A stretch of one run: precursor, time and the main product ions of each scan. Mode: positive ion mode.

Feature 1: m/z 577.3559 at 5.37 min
HIGH [50-100%] | 577.3526
MID [10-50%] | 575.3859, 574.3524, 275.1944, 171.1227
LOW [0-10%] | 575.3237, 575.2681, 575.2114, 569.8992, 562.2942, 559.3323, 517.2986, 481.1819, 404.1213, 349.2307, 308.7111, 303.1557, 294.1329, 256.1626, 250.1444, 233.1524, 230.1391, 223.0521, 205.1625, 201.1010, 181.1234, 167.1445, 159.1178, 157.0998, 146.0204, 143.0875, 118.0967, 116.0663, 105.0603, 101.0747, 98.9834

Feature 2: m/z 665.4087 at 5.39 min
HIGH [50-100%] | 665.4064, 357.1461
MID [10-50%] | 663.4370, 662.4745, 662.4202, 637.8989, 588.3061, 586.1340, 551.2807, 375.1501, 358.1537, 353.1726, 339.2497, 335.1688, 321.2431, 225.1587, 191.0785, 157.1029
LOW [0-10%] | 662.3618, 648.4213, 638.3056, 632.2881, 571.3271, 570.6701, 527.3201, 513.2379, 501.2301, 481.2541, 269.2086, 265.2424, 217.0530, 187.1389, 181.1183, 173.1336, 133.0904, 91.0532

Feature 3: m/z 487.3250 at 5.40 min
HIGH [50-100%] | 487.3289
MID [10-50%] | 485.3083, 485.2684, 471.3339, 448.2251, 444.1476, 427.2523, 426.1455, 421.1363, 413.2505, 411.2463, 357.1465, 293.2166, 267.1362, 237.1718, 215.1831, 175.1499, 149.1309, 146.1057, 140.1167, 133.1006, 121.1046, 117.0696, 102.0685
LOW [0-10%] | 463.0616, 420.6914, 369.2172, 353.2133, 281.1226, 241.1460, 223.1504, 187.1507, 185.1250, 160.1176, 157.1019, 145.1023

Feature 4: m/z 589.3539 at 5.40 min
HIGH [50-100%] | 589.3546
MID [10-50%] | 587.3417, 587.2983, 577.8389, 561.8575, 458.2526, 435.7500, 295.1877, 250.8070, 176.1051, 88.8819
LOW [0-10%] | 587.7828, 586.4055, 556.7804, 548.2753, 538.4066, 533.3314, 525.2435, 495.3334, 455.2604, 413.1903, 407.2693, 395.2004, 393.2058, 376.7650, 361.2126, 327.1807, 306.2307, 207.1403, 185.1533, 145.0623, 143.0822, 140.0801, 139.0619, 133.1030, 105.0640

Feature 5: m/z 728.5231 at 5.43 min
HIGH [50-100%] | 415.2840
MID [10-50%] | 728.5164, 726.4833, 726.3381, 725.4569, 725.3352, 725.2934, 721.3185, 665.3134, 664.3022, 584.6837, 416.2877, 339.2531, 323.2596, 321.2523, 311.2412, 299.2202, 278.2274, 271.2406, 269.2146, 162.8184, 133.0866, 124.0803
LOW [0-10%] | 726.9062, 690.3453, 577.2853, 504.3043, 486.8400, 419.2260, 401.2933, 367.2914, 309.1843, 301.2245, 161.0951, 155.0816, 89.0515

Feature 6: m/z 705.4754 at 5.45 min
HIGH [50-100%] | 357.2783
MID [10-50%] | 358.2812
LOW [0-10%] | 703.4077, 642.3410, 375.2880, 359.2767, 357.1447, 339.2672, 247.1718, 221.1488, 218.0959, 215.1731, 195.1367, 193.1251, 173.1322, 171.1352, 149.1323, 147.1223, 133.0849

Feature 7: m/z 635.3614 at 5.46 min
HIGH [50-100%] | 635.3625
LOW [0-10%] | 633.3986, 632.3835, 620.4336, 611.6770, 579.2788, 572.7107, 519.2568, 497.2671, 459.2374, 433.2897, 399.2144, 378.2297, 345.2046, 345.1357, 336.8764, 319.1899, 319.0661, 295.1683, 257.2004, 250.1437, 244.1540, 232.1283, 225.1452, 199.1477, 177.1267, 173.1365, 157.0985, 155.0083, 147.0740, 146.0721, 133.1029, 131.0659, 116.0631, 115.0748, 89.0595

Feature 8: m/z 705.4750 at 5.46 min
HIGH [50-100%] | 357.2796
MID [10-50%] | 373.2762, 358.2810, 355.2598, 339.2667
LOW [0-10%] | 703.4352, 702.4786, 653.4088, 407.2281, 403.2427, 375.2926, 374.2812, 373.2370, 371.1572, 359.2778, 356.2616, 345.2082, 343.1971, 337.2516, 319.2420, 303.2183, 285.2248, 285.1837, 247.1696, 245.1960, 243.2124, 225.1613, 223.1694, 215.1781, 199.1461, 171.1377, 163.1469, 149.1339

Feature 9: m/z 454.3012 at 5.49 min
HIGH [50-100%] | 171.1374
MID [10-50%] | 454.3029, 172.1407
LOW [0-10%] | 437.2674, 409.2799, 283.2837, 282.2821, 127.1087

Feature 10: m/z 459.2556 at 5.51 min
HIGH [50-100%] | 459.2590
LOW [0-10%] | 457.2725, 455.1484, 448.1814, 441.2994, 440.3124, 438.1579, 435.1433, 434.1711, 421.1683, 416.9303, 415.3509, 413.1950, 412.2230, 399.1330, 396.1580, 385.2206, 379.0913, 367.1854, 361.1791, 357.1440, 355.0723, 338.2851, 309.2471, 260.2135, 250.1736, 231.1344, 227.0928, 221.1608, 199.1466, 199.0170, 191.1505, 166.0858, 145.1007, 133.0885, 131.0867

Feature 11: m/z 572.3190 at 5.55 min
HIGH [50-100%] | 572.3220, 518.2883, 299.2593
MID [10-50%] | 554.3196, 519.2903, 500.2746, 300.2615, 220.0361, 176.0905, 158.0801, 122.0570
LOW [0-10%] | 570.3303, 570.2846, 569.2969, 537.3120, 536.3002, 520.2946, 515.2985, 513.2676, 510.3967, 441.2742, 440.2812, 439.2619, 371.1694, 313.2754, 294.0699, 276.0605, 273.1873, 225.2259, 216.0037, 151.1118, 140.0723, 124.9992, 123.0621, 98.0573, 86.0607

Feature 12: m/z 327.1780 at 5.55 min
HIGH [50-100%] | 327.1809
MID [10-50%] | 210.1285, 185.0334
LOW [0-10%] | 308.8979, 303.1735, 289.1401, 273.2211, 267.2702, 245.0741, 238.2199, 233.1544, 227.1659, 189.1640, 172.1390, 167.1459, 159.0132, 149.1343, 138.1344, 133.0998, 98.9636, 96.0168, 91.0557, 88.0386

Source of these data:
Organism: Homo sapiens
Mass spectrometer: maXis
Study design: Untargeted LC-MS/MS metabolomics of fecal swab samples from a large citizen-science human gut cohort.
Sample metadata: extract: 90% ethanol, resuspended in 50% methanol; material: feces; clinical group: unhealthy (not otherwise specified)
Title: AmericanGut3K dataset
